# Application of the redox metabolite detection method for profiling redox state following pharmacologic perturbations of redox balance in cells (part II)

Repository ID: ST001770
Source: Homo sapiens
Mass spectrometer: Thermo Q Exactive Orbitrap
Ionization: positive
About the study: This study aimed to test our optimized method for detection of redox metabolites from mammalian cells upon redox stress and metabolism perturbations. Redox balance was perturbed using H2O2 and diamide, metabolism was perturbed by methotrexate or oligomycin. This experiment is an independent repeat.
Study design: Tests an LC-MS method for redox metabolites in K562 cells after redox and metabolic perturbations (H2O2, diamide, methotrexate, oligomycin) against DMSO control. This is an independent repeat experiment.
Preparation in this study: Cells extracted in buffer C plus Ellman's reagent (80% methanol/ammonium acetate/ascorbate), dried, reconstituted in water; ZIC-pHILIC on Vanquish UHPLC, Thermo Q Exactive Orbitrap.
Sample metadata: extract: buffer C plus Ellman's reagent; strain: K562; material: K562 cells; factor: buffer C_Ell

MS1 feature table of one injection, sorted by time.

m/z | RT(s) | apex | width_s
72.081 | 768 | 7.1e4 | 37
345.050 | 768 | 6.5e4 | 22
406.948 | 768 | 5.3e4 | 33
476.934 | 768 | 5.2e4 | 15
184.181 | 768 | 4.6e4 | 11
382.955 | 768 | 4.6e4 | 20
147.162 | 768 | 4.4e4 | 13
158.081 | 768 | 4.4e4 | 39
236.072 | 768 | 4.4e4 | 24
234.077 | 770 | 9.0e5 | 28
129.138 | 770 | 4.6e5 | 26
304.023 | 770 | 1.4e5 | 20
262.906 | 770 | 1.3e5 | 30
243.157 | 770 | 1.3e5 | 24
316.188 | 770 | 9.9e4 | 20
183.110 | 770 | 9.6e4 | 11
360.973 | 770 | 7.3e4 | 22
679.898 | 770 | 6.2e4 | 17
203.052 | 770 | 6.0e4 | 13
322.034 | 770 | 5.7e4 | 17
193.094 | 770 | 4.8e4 | 17
158.117 | 770 | 4.6e4 | 17
357.906 | 770 | 4.4e4 | 20
130.086 | 772 | 3.3e5 | 17
177.102 | 772 | 1.2e5 | 28
988.585 | 774 | 2.3e5 | 13
175.144 | 774 | 1.8e5 | 20
306.075 | 774 | 8.7e4 | 13
250.050 | 774 | 8.4e4 | 28
232.042 | 774 | 6.4e4 | 22
988.702 | 776 | 2.8e5 | 22
988.525 | 776 | 2.5e5 | 24
988.822 | 776 | 2.5e5 | 9
988.644 | 776 | 1.8e5 | 37
988.937 | 776 | 1.8e5 | 9
261.120 | 776 | 1.1e5 | 30
318.966 | 776 | 6.6e4 | 15
319.160 | 776 | 5.7e4 | 26
988.761 | 778 | 2.3e5 | 11
933.886 | 778 | 2.0e5 | 11
933.608 | 778 | 1.8e5 | 13
884.787 | 778 | 1.6e5 | 13
163.133 | 778 | 1.6e5 | 254
933.942 | 778 | 1.5e5 | 28
933.497 | 778 | 1.1e5 | 15
884.524 | 778 | 8.4e4 | 11
177.091 | 778 | 5.3e4 | 37
150.027 | 778 | 4.4e4 | 50
603.023 | 781 | 8.2e5 | 15
422.035 | 781 | 4.1e5 | 15
625.004 | 781 | 3.4e5 | 15
581.041 | 781 | 2.7e5 | 15
933.719 | 781 | 2.5e5 | 20
933.665 | 781 | 2.4e5 | 31
988.467 | 781 | 2.2e5 | 11
884.837 | 781 | 9.4e4 | 11
546.966 | 781 | 6.7e4 | 24
646.986 | 781 | 5.7e4 | 15
358.233 | 781 | 5.1e4 | 17
290.123 | 781 | 5.1e4 | 17
384.402 | 781 | 4.7e4 | 22
97.029 | 781 | 4.6e4 | 9
933.775 | 783 | 3.1e5 | 24
561.944 | 783 | 2.7e5 | 22
933.552 | 783 | 1.4e5 | 13
988.349 | 783 | 1.1e5 | 13
618.987 | 783 | 7.5e4 | 13
710.650 | 783 | 6.8e4 | 11
659.920 | 785 | 6.7e4 | 24
308.090 | 785 | 6.5e4 | 14
257.152 | 785 | 6.4e4 | 11
198.128 | 785 | 5.2e4 | 52
563.977 | 787 | 2.9e5 | 26
643.943 | 787 | 1.2e5 | 26
586.993 | 787 | 8.6e4 | 24
428.275 | 787 | 7.6e4 | 35
145.049 | 787 | 6.2e4 | 30
212.105 | 787 | 5.8e4 | 17
178.122 | 787 | 5.2e4 | 31
174.128 | 787 | 5.0e4 | 41
177.113 | 787 | 4.9e4 | 9
212.164 | 787 | 4.5e4 | 26
545.980 | 789 | 4.2e5 | 24
545.964 | 789 | 1.7e5 | 35
988.762 | 789 | 1.3e5 | 11
583.926 | 789 | 1.1e5 | 26
665.925 | 789 | 6.5e4 | 26
139.018 | 789 | 6.4e4 | 109
203.150 | 789 | 5.5e4 | 22
681.901 | 789 | 5.1e4 | 13
167.106 | 789 | 4.9e4 | 39
562.992 | 789 | 4.5e4 | 20
152.056 | 791 | 1.3e5 | 33
218.984 | 791 | 1.1e5 | 28
431.383 | 791 | 7.5e4 | 35
285.199 | 791 | 7.4e4 | 33
123.117 | 791 | 5.0e4 | 13
219.195 | 791 | 4.9e4 | 70
220.118 | 791 | 4.9e4 | 20
220.925 | 791 | 4.8e4 | 20
290.268 | 791 | 4.5e4 | 41
310.310 | 791 | 4.5e4 | 20
567.962 | 794 | 1.8e5 | 26
487.213 | 794 | 1.0e5 | 20
137.065 | 794 | 6.8e4 | 11
488.357 | 794 | 4.7e4 | 13
287.221 | 794 | 4.5e4 | 11
589.944 | 794 | 4.4e4 | 18
164.930 | 796 | 1.7e5 | 26
325.160 | 796 | 1.3e5 | 20
884.630 | 796 | 7.3e4 | 13
198.905 | 796 | 5.1e4 | 11
217.950 | 798 | 6.4e4 | 22
186.912 | 798 | 6.0e4 | 20
162.929 | 798 | 5.5e4 | 20
128.953 | 800 | 2.1e5 | 26
988.410 | 800 | 8.1e4 | 11
372.065 | 800 | 5.1e4 | 41
143.106 | 800 | 5.0e4 | 78
355.154 | 802 | 2.4e5 | 72
137.065 | 802 | 1.4e5 | 15
714.893 | 802 | 1.3e5 | 7
710.650 | 802 | 5.2e4 | 11
464.373 | 802 | 4.9e4 | 39
113.107 | 802 | 4.6e4 | 46
203.006 | 802 | 4.4e4 | 20
933.607 | 805 | 9.8e4 | 24
257.153 | 805 | 5.9e4 | 20
146.159 | 805 | 5.6e4 | 11
193.143 | 805 | 4.9e4 | 37
161.096 | 807 | 2.1e5 | 543
138.068 | 807 | 2.0e5 | 26
621.067 | 807 | 1.2e5 | 9
448.363 | 807 | 9.6e4 | 65
215.223 | 807 | 7.2e4 | 39
209.074 | 807 | 7.1e4 | 28
305.018 | 807 | 7.0e4 | 31
266.078 | 807 | 5.5e4 | 11
684.200 | 807 | 4.4e4 | 15
670.102 | 809 | 1.6e5 | 22
387.030 | 809 | 1.0e5 | 20
409.012 | 809 | 8.5e4 | 17
779.516 | 809 | 8.0e4 | 9
146.172 | 809 | 6.6e4 | 15
275.207 | 809 | 5.7e4 | 20
177.957 | 809 | 5.6e4 | 28
79.021 | 809 | 5.3e4 | 24
169.122 | 809 | 5.2e4 | 52
383.217 | 809 | 4.6e4 | 13
191.076 | 811 | 8.8e5 | 26
289.053 | 811 | 2.9e5 | 28
147.106 | 811 | 2.1e5 | 13
311.035 | 811 | 1.9e5 | 26
189.134 | 811 | 1.6e5 | 20
283.036 | 811 | 1.0e5 | 31
353.146 | 811 | 9.1e4 | 20
185.068 | 811 | 8.0e4 | 9
147.105 | 811 | 7.3e4 | 20
278.202 | 811 | 6.2e4 | 177
177.109 | 811 | 5.4e4 | 20
337.181 | 811 | 5.2e4 | 13
291.023 | 811 | 4.8e4 | 11
293.217 | 813 | 2.1e5 | 15
137.077 | 813 | 1.6e5 | 17
228.232 | 813 | 1.6e5 | 539
659.823 | 813 | 1.4e5 | 9
359.163 | 813 | 1.3e5 | 20
130.091 | 813 | 1.2e5 | 15
429.141 | 813 | 1.1e5 | 15
413.164 | 813 | 9.3e4 | 13
621.819 | 813 | 9.3e4 | 22
191.102 | 813 | 8.6e4 | 15
509.090 | 813 | 7.6e4 | 11
435.145 | 813 | 7.3e4 | 15
147.065 | 813 | 6.7e4 | 13
315.187 | 813 | 6.4e4 | 15
282.221 | 813 | 5.8e4 | 24
267.058 | 813 | 5.7e4 | 17
451.123 | 813 | 5.7e4 | 13
139.112 | 813 | 5.4e4 | 33
250.188 | 813 | 5.3e4 | 20
159.168 | 813 | 4.9e4 | 26
84.081 | 816 | 9.4e5 | 20
137.103 | 816 | 4.7e5 | 20
399.144 | 816 | 3.7e5 | 31
148.110 | 816 | 2.5e5 | 17
226.086 | 816 | 2.2e5 | 24
225.052 | 816 | 1.5e5 | 28
231.069 | 816 | 1.5e5 | 33
137.076 | 816 | 1.3e5 | 22
252.997 | 816 | 1.1e5 | 148
779.607 | 816 | 1.1e5 | 15
255.097 | 816 | 9.3e4 | 37
250.050 | 816 | 9.0e4 | 24
150.112 | 816 | 8.3e4 | 153
137.078 | 816 | 6.8e4 | 13
213.094 | 816 | 6.7e4 | 57
479.122 | 816 | 6.6e4 | 9
112.076 | 816 | 6.4e4 | 22
203.070 | 816 | 6.0e4 | 17
125.036 | 816 | 5.7e4 | 52
708.048 | 816 | 5.6e4 | 11
150.026 | 816 | 5.4e4 | 13
149.059 | 816 | 4.4e4 | 17
129.102 | 818 | 7.7e5 | 20
130.050 | 818 | 6.3e5 | 11
218.186 | 818 | 5.0e5 | 61
468.181 | 818 | 3.5e5 | 11
147.107 | 818 | 2.4e5 | 17
279.158 | 818 | 1.7e5 | 532
147.108 | 818 | 1.6e5 | 9
331.164 | 818 | 1.4e5 | 17
714.641 | 818 | 1.1e5 | 13
212.084 | 818 | 1.0e5 | 20
827.921 | 818 | 9.1e4 | 13
512.146 | 818 | 8.3e4 | 9
366.213 | 818 | 8.3e4 | 15
360.032 | 818 | 7.9e4 | 9
304.247 | 818 | 7.8e4 | 185
151.112 | 818 | 7.3e4 | 185
189.081 | 818 | 7.2e4 | 17
827.752 | 818 | 7.1e4 | 9
212.086 | 818 | 7.0e4 | 15
131.083 | 818 | 7.0e4 | 9
74.060 | 818 | 6.5e4 | 24
212.055 | 818 | 6.0e4 | 11
154.123 | 818 | 5.6e4 | 13
194.045 | 818 | 5.1e4 | 11
206.055 | 818 | 4.8e4 | 17
258.060 | 818 | 4.7e4 | 13
760.582 | 818 | 4.7e4 | 17
145.049 | 818 | 4.4e4 | 20
304.066 | 820 | 4.1e5 | 13
366.040 | 820 | 3.7e5 | 13
367.134 | 820 | 3.0e5 | 13
147.120 | 820 | 1.6e5 | 9
276.071 | 820 | 1.3e5 | 13
665.127 | 820 | 1.2e5 | 9
286.055 | 820 | 1.2e5 | 13
128.070 | 820 | 1.0e5 | 41
210.108 | 820 | 9.3e4 | 24
485.999 | 820 | 8.9e4 | 13
167.106 | 820 | 6.4e4 | 15
555.145 | 820 | 6.1e4 | 9
120.065 | 820 | 5.4e4 | 15
79.021 | 820 | 5.2e4 | 15
100.076 | 820 | 4.9e4 | 13
464.017 | 822 | 1.2e5 | 15
388.022 | 822 | 1.2e5 | 15
137.066 | 822 | 9.8e4 | 20
127.061 | 822 | 7.5e4 | 68
267.112 | 822 | 6.4e4 | 13
146.171 | 822 | 5.4e4 | 11
266.078 | 822 | 5.3e4 | 9
684.200 | 822 | 4.8e4 | 15
174.124 | 822 | 4.7e4 | 15
233.124 | 824 | 8.7e4 | 15
265.179 | 824 | 5.6e4 | 20
189.179 | 824 | 4.4e4 | 13
143.039 | 829 | 9.2e4 | 72
218.984 | 829 | 7.3e4 | 22
372.065 | 829 | 4.4e4 | 13
128.953 | 831 | 2.2e5 | 15
251.185 | 831 | 7.7e4 | 17
169.133 | 831 | 6.9e4 | 177
146.159 | 831 | 6.8e4 | 24
186.912 | 831 | 6.3e4 | 11
220.133 | 831 | 6.2e4 | 70
217.950 | 831 | 6.2e4 | 13
431.383 | 831 | 6.0e4 | 15
202.921 | 831 | 5.7e4 | 11
154.086 | 831 | 5.4e4 | 24
178.122 | 831 | 4.9e4 | 11
138.055 | 831 | 4.9e4 | 9
266.966 | 831 | 4.6e4 | 20
237.196 | 833 | 1.3e5 | 190
162.929 | 833 | 7.0e4 | 13
177.957 | 833 | 5.7e4 | 11
96.957 | 833 | 4.4e4 | 9
127.039 | 833 | 4.4e4 | 22
168.147 | 833 | 4.3e4 | 13
317.059 | 835 | 2.7e5 | 13
70.065 | 835 | 2.1e5 | 9
339.041 | 835 | 1.0e5 | 11
428.275 | 835 | 7.8e4 | 26
86.060 | 835 | 7.1e4 | 20
259.075 | 835 | 5.8e4 | 9
166.086 | 835 | 5.3e4 | 20
90.091 | 835 | 4.9e4 | 63
295.077 | 837 | 2.0e5 | 15
333.024 | 837 | 9.9e4 | 9
125.071 | 837 | 9.1e4 | 235
219.195 | 837 | 5.4e4 | 17
198.104 | 840 | 2.1e5 | 39
415.175 | 840 | 1.7e5 | 9
213.066 | 840 | 1.6e5 | 37
212.105 | 840 | 8.1e4 | 9
73.063 | 840 | 8.1e4 | 9
828.420 | 840 | 7.8e4 | 11
400.243 | 840 | 7.1e4 | 41
238.180 | 840 | 7.1e4 | 72
235.047 | 840 | 6.2e4 | 9
70.065 | 842 | 6.6e5 | 9
665.280 | 842 | 1.6e5 | 33
409.158 | 842 | 1.6e5 | 33
213.074 | 842 | 1.6e5 | 13
393.181 | 842 | 1.1e5 | 9
195.101 | 842 | 1.0e5 | 239
158.096 | 842 | 6.9e4 | 11
157.108 | 844 | 4.5e5 | 13
643.300 | 844 | 2.5e5 | 26
621.191 | 844 | 2.4e5 | 11
175.100 | 844 | 2.3e5 | 19
371.199 | 844 | 1.8e5 | 15
235.098 | 844 | 1.8e5 | 39
358.184 | 844 | 1.3e5 | 11
231.076 | 844 | 1.1e5 | 35
719.434 | 846 | 8.6e5 | 17
292.197 | 846 | 4.0e5 | 19
871.563 | 846 | 2.4e5 | 13
175.096 | 846 | 2.1e5 | 13
238.114 | 846 | 1.9e5 | 37
735.399 | 846 | 1.4e5 | 19
795.427 | 846 | 1.3e5 | 17
325.143 | 846 | 1.2e5 | 102
86.060 | 846 | 4.6e4 | 11
697.452 | 848 | 8.6e5 | 15
70.065 | 848 | 8.4e5 | 6
387.210 | 848 | 5.9e5 | 30
561.288 | 848 | 3.4e5 | 22
114.102 | 848 | 3.1e5 | 17
893.545 | 848 | 2.7e5 | 11
175.436 | 848 | 2.2e5 | 13
174.804 | 848 | 2.2e5 | 13
368.195 | 848 | 2.1e5 | 26
388.201 | 848 | 1.7e5 | 33
74.023 | 848 | 1.4e5 | 15
117.074 | 848 | 1.2e5 | 17
115.086 | 848 | 9.2e4 | 28
175.108 | 850 | 1.0e6 | 19
545.324 | 850 | 9.1e5 | 19
175.105 | 850 | 5.0e5 | 19
709.790 | 850 | 4.5e5 | 28
720.437 | 850 | 2.6e5 | 17
817.408 | 850 | 1.5e5 | 22
87.079 | 850 | 1.4e5 | 19
73.063 | 850 | 1.2e5 | 11
112.087 | 850 | 1.1e5 | 28
721.409 | 850 | 1.1e5 | 11
219.108 | 853 | 6.6e5 | 22
175.182 | 853 | 6.5e5 | 19
469.189 | 853 | 2.2e5 | 28
131.129 | 853 | 1.5e5 | 11
583.270 | 853 | 1.5e5 | 28
359.238 | 853 | 1.5e5 | 19
203.183 | 853 | 1.2e5 | 114
547.300 | 853 | 1.0e5 | 9
393.181 | 853 | 8.6e4 | 17
567.306 | 855 | 3.8e5 | 24
175.145 | 855 | 3.3e5 | 19
179.090 | 855 | 3.2e5 | 39
387.176 | 855 | 2.8e5 | 26
741.417 | 855 | 2.5e5 | 19
828.087 | 855 | 1.2e5 | 24
393.193 | 857 | 6.2e5 | 33
112.112 | 857 | 4.2e5 | 109
373.188 | 857 | 2.1e5 | 24
180.074 | 857 | 1.3e5 | 35
839.390 | 857 | 1.1e5 | 11
239.148 | 857 | 9.7e4 | 140
428.035 | 857 | 7.9e4 | 15
219.195 | 857 | 6.2e4 | 20
175.094 | 859 | 1.9e5 | 13
151.112 | 859 | 8.8e4 | 271
589.287 | 859 | 7.6e4 | 9
128.070 | 859 | 7.0e4 | 267
282.221 | 859 | 6.8e4 | 11
311.042 | 859 | 5.6e4 | 20
254.092 | 861 | 3.1e5 | 39
491.171 | 861 | 2.5e5 | 17
621.066 | 861 | 2.2e5 | 9
102.128 | 861 | 2.2e5 | 170
175.134 | 861 | 1.7e5 | 9
172.116 | 861 | 1.4e5 | 219
415.176 | 861 | 1.3e5 | 17
462.146 | 861 | 1.2e5 | 521
159.117 | 861 | 1.1e5 | 278
214.099 | 861 | 9.2e4 | 212
237.080 | 861 | 8.3e4 | 22
253.058 | 861 | 8.0e4 | 20
408.188 | 861 | 7.8e4 | 11
101.060 | 861 | 6.1e4 | 9
74.060 | 861 | 5.4e4 | 11
684.200 | 861 | 4.8e4 | 11
219.082 | 863 | 7.2e5 | 26
175.179 | 863 | 2.3e5 | 7
295.077 | 863 | 2.1e5 | 24
252.163 | 863 | 1.4e5 | 24
219.174 | 863 | 1.3e5 | 282
235.047 | 863 | 1.3e5 | 22
